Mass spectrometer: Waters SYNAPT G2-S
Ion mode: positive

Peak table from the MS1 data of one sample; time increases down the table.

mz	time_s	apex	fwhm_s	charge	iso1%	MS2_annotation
449.177	199	2.3e3	23	-	-
229.141	199	1.9e3	20	-	-
221.079	204	1.2e4	16	-	-
407.094	204	5.1e3	37	-	-
272.186	204	4.4e3	24	-	-
243.061	204	3.2e3	20	-	-
462.232	204	3.0e3	28	-	-
153.091	204	2.7e3	15	-	-
135.080	204	2.6e3	17	-	-
209.079	204	2.6e3	17	-	-
193.054	204	2.5e3	16	-	-
302.196	207	1.0e4	20	-	-
349.089	207	5.6e3	16	1	17
330.227	207	2.7e3	16	-	-
371.166	207	2.4e3	41	-	-
115.055	212	1.2e4	20	-	-
267.121	212	6.2e3	16	-	-
231.135	212	3.9e3	13	-	-
359.130	212	2.8e3	21	-	-
461.105	212	1.9e3	21	-	-
273.076	220	2.6e4	33	-	-
473.198	220	3.6e3	15	-	-
130.066	220	3.4e3	15	-	-
131.050	224	1.8e5	12	-	-
103.055	224	9.8e4	12	-	-
483.146	224	1.4e4	23	1	21
383.131	224	1.3e4	17	1	21
118.065	224	1.1e4	17	-	-
449.141	224	9.6e3	20	-	-
113.986	224	6.0e3	28	-	-
265.105	224	4.6e3	17	-	-
251.126	224	2.6e3	25	-	-
405.113	224	2.2e3	25	-	-
253.142	224	2.2e3	25	-	-
497.126	224	2.0e3	15	-	-
241.069	227	8.5e3	23	-	-
481.131	227	4.4e3	23	-	-
425.177	227	3.8e3	20	-	-
217.032	227	2.7e3	15	-	-
269.136	227	2.7e3	15	-	-
425.143	227	2.7e3	20	-	-
263.090	227	2.1e3	20	-	-
185.115	232	9.3e3	20	-	-
160.991	235	3.1e4	24	-	-
509.162	240	1.8e4	25	-	-
161.060	240	3.7e3	25	-	-
293.137	240	2.7e3	12	-	-
333.130	240	2.6e3	24	-	-
449.142	240	2.0e3	24	-	-
139.007	244	5.3e3	25	-	-
409.182	244	2.7e3	45	-	-
431.132	244	2.3e3	25	-	-
287.202	244	2.3e3	33	-	-
285.185	248	7.3e3	12	-	-
267.120	248	4.3e3	28	-	-
369.151	252	1.1e6	12	1	14	C16H26NaO8+
293.146	252	1.8e5	20	-	-
731.278	252	1.2e5	33	-	-
715.311	252	6.6e4	33	-	-
311.149	252	5.5e4	12	-	-
271.165	252	5.3e4	12	-	-
193.062	252	2.9e4	15	-	-
385.119	252	2.7e4	15	1	14
184.057	252	2.1e4	15	2	18
391.133	252	2.1e4	12	-	-
193.120	252	1.7e4	25	-	-
135.117	252	1.7e4	12	-	-
107.086	252	1.3e4	12	-	-
400.081	252	1.3e4	20	1	35
130.050	252	1.1e4	12	-	-
153.127	252	9.7e3	20	-	-
247.133	252	7.2e3	12	-	-
431.122	252	7.2e3	20	1	21
505.239	252	7.1e3	17	-	-
129.066	252	6.9e3	12	-	-
125.096	252	6.8e3	12	-	-
275.127	252	6.4e3	25	-	-
283.154	252	6.3e3	20	-	-
172.976	252	5.7e3	12	-	-
147.077	252	5.6e3	20	-	-
445.147	252	5.4e3	28	-	-
281.077	252	5.2e3	7	-	-
310.086	252	4.1e3	7	-	-
403.089	252	3.6e3	12	-	-
295.152	252	3.4e3	17	-	-
231.138	252	3.0e3	25	-	-
229.123	252	2.8e3	28	-	-
118.065	252	2.7e3	17	-	-
199.021	252	2.6e3	25	-	-
249.148	252	2.6e3	28	-	-
105.070	252	2.3e3	20	-	-
219.138	252	2.3e3	32	-	-
561.147	252	1.9e3	28	-	-
429.172	256	7.0e4	15	1	18
130.065	256	5.7e4	17	-	-
176.070	256	1.3e4	15	-	-
286.201	256	4.7e3	24	-	-
330.227	256	4.2e3	15	-	-
253.142	256	3.4e3	40	-	-
149.132	256	2.9e3	15	-	-
451.154	256	2.9e3	20	-	-
195.137	256	2.3e3	17	-	-
453.104	264	2.1e3	53	-	-
330.228	272	1.3e4	25	-	-
479.118	272	5.0e3	20	-	-
285.185	277	6.1e3	25	-	-
369.152	280	5.0e4	16	-	-
371.168	284	2.9e3	12	-	-
286.201	288	1.9e5	13	-	-
303.086	288	3.8e4	25	1	15
501.099	288	1.9e4	13	1	23
325.068	288	5.1e3	13	-	-
203.107	288	2.0e3	16	-	-
267.120	297	1.7e4	16	1	11
461.105	297	5.0e3	16	1	22
283.084	297	2.4e3	21	-	-
195.066	297	2.0e3	23	-	-
180.102	297	1.9e3	20	-	-
137.988	300	3.8e3	198	-	-
407.167	300	3.1e3	16	-	-
268.911	305	4.8e3	92	1	19
190.933	305	4.3e3	109	-	-
195.912	305	4.2e3	101	-	-
245.895	305	2.7e3	92	-	-
497.140	308	3.8e3	15	-	-
208.944	308	2.0e3	89	-	-
463.157	312	1.6e5	15	1	20
151.076	312	3.2e4	20	-	-
247.133	312	1.1e4	20	-	-
328.212	312	6.4e3	12	-	-
229.123	312	3.0e3	15	-	-
123.081	312	2.8e3	25	-	-
297.167	312	2.7e3	15	-	-
233.079	312	1.9e3	15	-	-
223.095	316	3.4e3	20	1	9
239.059	316	2.4e3	25	-	-
170.060	320	4.7e4	13	-	-
115.055	320	2.7e3	25	-	-
286.201	325	4.0e3	16	-	-
113.964	325	3.7e3	248	-	-
371.167	333	2.4e4	12	1	21
330.227	333	1.5e4	15	-	-
295.154	333	4.2e3	15	-	-
393.150	333	2.4e3	20	-	-
277.143	333	2.2e3	12	-	-
345.187	340	2.4e3	28	-	-
267.120	344	1.6e4	20	-	-
369.151	344	6.3e3	25	1	18
435.199	344	3.6e3	16	-	-
285.185	348	1.6e4	28	-	-
365.192	348	9.5e3	21	-	-
298.201	348	8.5e3	17	-	-
229.142	348	2.0e3	17	-	-
469.203	353	9.1e3	17	-	-
451.155	353	9.0e3	29	-	-
463.156	353	5.1e3	21	-	-
269.135	353	4.0e3	24	-	-
235.131	353	3.6e3	17	-	-
311.146	353	3.3e3	28	-	-
527.187	356	4.4e4	21	-	-
313.219	356	3.1e4	37	-	-
165.091	356	8.5e3	24	-	-
493.138	356	5.6e3	33	-	-
180.102	356	3.7e3	17	-	-
247.133	356	3.5e3	17	-	-
203.106	356	3.0e3	29	-	-
435.161	356	2.1e3	42	1	34
201.127	356	2.1e3	33	-	-
187.112	356	1.9e3	24	-	-
310.201	361	2.5e5	15	1	15
501.229	361	9.4e3	25	-	-
251.127	361	7.2e3	15	1	15
308.186	361	5.0e3	12	-	-
332.183	361	2.4e3	24	-	-
385.146	361	2.1e3	29	-	-
131.086	361	1.9e3	81	-	-
300.217	365	4.7e5	17	1	15	C16H30NO4+
347.221	365	7.1e4	42	-	-
145.065	365	3.8e4	25	-	-
247.094	365	1.0e4	17	-	-
455.187	365	9.8e3	17	1	18
464.190	365	9.5e3	29	-	-
115.054	365	7.0e3	17	-	-
163.075	365	6.1e3	24	-	-
317.211	365	5.8e3	24	-	-
263.126	365	4.1e3	20	-	-
287.200	365	4.0e3	37	-	-
117.070	365	4.0e3	20	-	-
499.214	365	3.3e3	17	-	-
471.220	365	3.0e3	25	-	-
121.065	365	2.6e3	17	-	-
119.086	365	2.5e3	54	-	-
207.102	365	2.2e3	37	-	-
161.096	365	2.2e3	34	-	-
291.118	368	6.6e3	16	-	-
237.148	368	4.1e3	32	-	-
449.177	368	3.9e3	20	-	-
269.190	368	2.5e3	29	-	-
219.138	368	2.2e3	24	-	-
457.203	373	1.9e4	17	-	-
411.162	373	1.3e4	17	1	20
331.227	373	1.1e4	32	-	-
297.167	373	1.1e4	17	1	13
273.108	373	7.8e3	20	-	-
413.177	373	4.6e3	36	-	-
235.131	373	3.6e3	25	-	-
560.306	373	3.2e3	17	-	-
454.179	373	2.9e3	36	-	-
223.169	373	2.2e3	17	-	-
281.172	373	2.2e3	24	-	-
365.120	377	3.5e4	17	1	18
505.239	377	3.4e4	12	1	27
535.249	377	2.4e4	17	-	-
358.258	377	1.6e4	17	-	-
271.205	377	1.1e4	17	-	-
253.195	377	7.6e3	17	-	-
255.211	377	5.1e3	17	-	-
493.167	377	4.1e3	20	-	-
490.263	377	3.9e3	20	-	-
232.997	377	3.7e3	22	-	-
189.090	377	3.6e3	24	-	-
149.096	377	3.4e3	24	-	-
273.221	377	3.1e3	17	-	-
363.105	377	2.2e3	17	-	-
387.101	377	2.1e3	29	-	-
321.167	377	2.1e3	29	-	-
367.136	381	6.6e4	17	1	16
327.143	381	1.2e4	29	-	-
349.125	381	9.6e3	29	-	-
123.117	381	8.4e3	17	-	-
389.118	381	7.1e3	17	-	-
293.136	381	6.7e3	20	-	-
289.217	381	5.6e3	29	-	-
549.265	381	5.5e3	17	1	25
267.122	381	4.7e3	25	-	-
172.976	381	3.7e3	46	-	-
151.112	381	3.7e3	25	-	-
275.127	381	3.7e3	20	-	-
535.286	381	3.3e3	12	-	-
503.225	381	2.7e3	22	-	-
354.227	381	2.7e3	37	-	-
413.265	381	2.4e3	126	-	-
309.131	381	2.2e3	25	-	-
441.173	381	2.0e3	17	-	-
383.101	381	1.9e3	20	-	-
351.141	385	1.3e4	20	-	-
344.243	385	1.2e4	24	-	-
353.157	385	9.7e3	20	-	-
199.021	385	9.4e3	25	-	-
453.172	385	8.7e3	17	-	-
191.106	385	3.6e3	37	-	-
277.141	385	3.5e3	44	-	-
355.137	385	2.3e3	13	-	-
463.192	385	2.1e3	17	-	-
476.190	385	1.9e3	41	-	-
547.250	390	1.5e4	20	-	-
412.284	390	1.3e4	32	-	-
295.151	390	8.7e3	29	-	-
414.299	390	7.1e3	17	-	-
153.128	390	7.1e3	20	-	-
507.254	390	6.7e3	12	-	-
343.137	390	6.0e3	20	-	-
437.177	390	4.7e3	37	-	-
337.163	390	4.2e3	20	-	-
135.117	390	4.2e3	16	-	-
337.252	390	3.9e3	25	-	-
448.305	390	3.4e3	20	-	-
425.177	390	2.7e3	16	-	-
529.260	390	2.6e3	44	-	-
415.192	390	2.5e3	29	-	-
481.202	390	1.9e3	42	-	-
265.142	390	1.9e3	32	-	-
249.146	390	1.9e3	20	-	-
249.110	393	2.9e3	25	-	-
351.177	393	2.0e3	37	-	-
314.232	397	1.3e5	20	1	16
356.243	397	1.0e5	12	-	-
439.193	397	8.0e3	29	1	22
251.125	397	4.2e3	20	-	-
140.069	397	2.3e3	234	-	-
551.278	397	2.1e3	20	-	-
319.152	397	2.0e3	42	-	-
451.193	402	1.1e4	20	1	27
299.198	402	5.7e3	25	-	-
453.208	402	4.3e3	37	1	29
433.183	402	4.1e3	17	-	-
511.250	402	3.3e3	25	1	20
483.218	402	2.6e3	41	-	-
355.173	405	9.7e5	20	-	-
358.259	405	2.3e5	13	-	-
199.021	405	6.9e4	17	-	-
377.154	405	3.1e4	20	-	-
533.271	405	2.7e4	20	-	-
217.032	405	1.0e4	17	-	-
519.256	405	9.8e3	17	-	-
501.229	405	5.6e3	17	-	-
141.018	405	4.9e3	29	-	-
363.177	405	4.7e3	17	-	-
299.237	405	4.6e3	36	-	-
435.198	405	3.1e3	49	1	28
161.133	405	2.8e3	29	-	-
323.183	405	2.7e3	17	-	-
373.273	405	2.6e3	17	-	-
521.198	405	2.5e3	17	-	-
279.157	405	2.3e3	66	-	-
391.134	405	2.2e3	24	-	-
393.224	405	2.1e3	22	-	-
485.234	410	1.1e4	12	-	-
535.285	410	9.5e3	17	-	-
591.312	410	8.7e3	22	-	-
369.151	410	8.3e3	17	-	-
357.278	410	5.8e3	37	-	-
144.991	410	4.2e3	25	-	-
518.294	410	3.4e3	17	-	-
349.198	410	2.6e3	25	-	-
309.204	410	1.9e3	17	-	-
328.248	414	4.3e4	12	-	-
253.141	414	7.5e3	25	-	-
261.110	414	5.4e3	25	-	-
499.215	414	5.3e3	17	-	-
651.368	414	4.2e3	25	-	-
393.151	414	4.1e3	20	-	-
340.248	414	3.8e3	12	-	-
365.194	414	2.6e3	20	-	-
487.227	414	2.0e3	34	-	-
489.245	419	1.8e5	15	-	-
255.211	419	9.0e4	12	1	19	C19H27+
431.242	419	4.7e4	12	-	-
273.221	419	2.2e4	34	-	-
441.209	419	1.7e4	20	1	24
437.213	419	1.6e4	15	1	24
209.117	419	1.1e4	15	-	-
199.148	419	4.5e3	25	-	-
145.101	419	4.1e3	15	-	-
457.204	419	3.9e3	15	-	-
173.132	419	3.6e3	15	-	-
159.117	419	3.6e3	15	-	-
265.178	419	3.0e3	32	-	-
147.117	419	2.9e3	15	-	-
479.223	419	2.5e3	20	-	-
213.164	419	2.4e3	20	-	-
203.180	419	2.3e3	44	-	-
414.300	422	4.2e4	17	1	27
339.268	422	2.6e3	17	-	-
432.310	422	2.3e3	17	-	-
513.266	430	1.6e4	20	-	-
250.178	430	5.3e3	17	-	-
443.223	430	4.3e3	17	-	-
279.232	430	2.5e3	25	-	-
339.177	434	2.2e3	28	-	-
288.290	439	4.9e4	16	1	18
240.232	439	6.8e3	16	-	-
271.188	439	6.3e3	13	-	-
495.255	439	2.2e3	25	-	-
501.254	442	3.0e3	23	-	-
319.191	442	2.7e3	20	-	-
465.209	442	2.4e3	32	-	-
218.155	442	1.9e3	28	-	-
350.254	454	2.4e3	28	1	39
317.137	459	2.0e3	28	-	-
316.321	462	3.3e4	16	-	-
139.988	470	3.1e3	165	-	-
337.104	482	1.4e4	15	-	-
307.188	482	3.9e3	20	-	-
359.240	487	5.7e4	13	1	17
332.331	487	2.3e4	16	-	-
235.169	506	4.1e3	20	-	-
365.136	515	5.8e4	16	1	20
335.125	518	2.9e4	12	-	-
313.235	518	1.1e4	21	-	-
269.208	518	8.1e3	17	-	-
335.219	518	6.6e3	13	-	-
277.214	523	2.3e3	25	-	-
301.141	526	6.5e4	17	-	-
149.024	526	2.5e3	17	-	-
295.188	531	9.1e3	28	-	-
485.289	531	3.6e3	12	-	-
551.324	531	3.1e3	12	-	-
526.837	531	1.9e3	28	-	-
766.531	535	2.6e3	12	-	-
283.225	538	1.4e4	12	-	-
727.459	538	9.4e3	12	-	-
327.250	538	7.0e3	15	-	-
678.477	538	6.7e3	15	-	-
228.233	538	5.7e3	15	-	-
331.224	543	8.6e3	17	1	18
375.250	543	7.3e3	17	-	-
350.267	543	2.2e3	17	-	-
313.214	543	2.0e3	20	-	-
464.305	543	1.9e3	25	-	-
309.203	546	2.8e4	17	-	-
363.251	546	4.0e3	17	-	-
311.219	546	3.1e3	17	-	-
297.240	551	1.8e4	16	1	17
601.518	555	2.0e4	20	1	37
575.502	555	1.0e4	25	1	37
341.266	555	9.9e3	20	1	18
605.423	555	8.5e3	16	-	-
577.517	555	7.1e3	25	1	40
531.385	555	2.3e3	20	-	-
